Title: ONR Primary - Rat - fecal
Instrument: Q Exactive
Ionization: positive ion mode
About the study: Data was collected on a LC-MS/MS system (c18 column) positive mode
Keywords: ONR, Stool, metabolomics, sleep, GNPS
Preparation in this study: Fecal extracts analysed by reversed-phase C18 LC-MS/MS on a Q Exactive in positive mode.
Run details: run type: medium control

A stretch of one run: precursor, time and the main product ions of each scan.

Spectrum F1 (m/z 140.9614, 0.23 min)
55.9458,11% 71.9405,5% 82.0138,19% 98.9753,8% 100.0242,100% 112.9667,20% 117.9456,11% 118.0348,32% 130.9772,6% 135.9562,9%

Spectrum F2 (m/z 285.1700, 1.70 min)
168.0778,6% 170.1281,7% 237.1716,8% 269.0283,7% 285.1665,100%

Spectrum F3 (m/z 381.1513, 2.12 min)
212.8246,15% 251.0873,14% 268.2188,15% 306.1072,100%

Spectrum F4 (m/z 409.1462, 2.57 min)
111.0026,3% 304.0912,88% 305.0942,15% 377.1220,34% 409.1414,100%

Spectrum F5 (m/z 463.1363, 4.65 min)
67.0547,4% 93.0699,6% 109.1012,6% 121.0288,8% 137.0599,17% 161.0592,5% 173.1173,4% 229.1440,5% 423.6841,5% 463.1356,100%

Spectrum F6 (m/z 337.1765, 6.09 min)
337.1769,100% 337.2346,16%

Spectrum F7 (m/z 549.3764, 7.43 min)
59.0164,5% 67.0546,11% 76.0213,6% 95.0857,12% 95.9300,6% 109.1015,12% 163.0183,8% 374.8242,7% 486.1636,8% 549.3785,100%

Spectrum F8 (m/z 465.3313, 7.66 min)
67.0546,28% 69.0701,29% 81.0701,36% 95.0854,100% 107.0855,36% 109.1014,55% 151.1114,36% 189.9951,30% 204.0481,28%

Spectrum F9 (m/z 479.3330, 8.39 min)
172.9642,6% 195.0993,15% 479.3353,100%

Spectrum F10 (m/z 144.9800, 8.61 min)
62.9295,16% 103.9555,12% 121.9661,100% 122.9700,1% 144.9821,5%

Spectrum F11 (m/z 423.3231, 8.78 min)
81.0702,51% 82.9450,100% 90.9768,59% 95.0854,77% 109.1015,53% 135.1168,50% 161.1328,58% 211.0439,50% 358.8246,51% 405.3475,51%

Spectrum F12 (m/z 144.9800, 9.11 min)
62.9295,19% 103.9555,12% 121.9661,100% 122.9700,1% 144.9821,6%

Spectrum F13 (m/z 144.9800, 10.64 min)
62.9294,18% 103.9555,13% 121.9660,100% 122.9697,1% 144.9820,6%

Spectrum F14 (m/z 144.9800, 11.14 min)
62.9294,17% 103.9554,11% 121.9660,100% 122.9697,1% 144.9820,6%

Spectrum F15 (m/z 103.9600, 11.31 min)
51.0232,3% 60.0812,18% 61.0401,3% 62.9294,100%

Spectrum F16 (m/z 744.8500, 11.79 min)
64.9777,49% 90.9765,6% 158.9638,5% 200.9520,100% 226.9519,5% 336.9267,25% 404.9127,5%

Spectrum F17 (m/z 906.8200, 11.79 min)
90.9767,42% 158.9641,53% 226.9514,100% 227.9538,2% 294.9400,3% 362.9251,16% 430.9133,5% 507.9057,2% 559.1182,1% 808.4828,2%

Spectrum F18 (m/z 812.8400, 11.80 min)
64.9777,41% 90.9765,10% 158.9641,7% 199.8031,1% 200.9520,100% 201.9569,1% 226.9510,7% 336.9265,25% 404.9160,4% 760.1940,1%

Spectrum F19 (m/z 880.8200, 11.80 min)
64.9777,39% 90.9766,17% 91.9144,3% 152.0955,3% 158.9640,10% 200.9521,100% 226.9522,16% 336.9261,23% 404.9135,8% 615.9637,2%

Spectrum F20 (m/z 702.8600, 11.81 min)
64.9777,2% 90.9766,53% 158.9639,59% 226.9514,100% 294.9386,5% 325.1960,1% 362.9259,12% 430.9147,2% 646.8177,1%
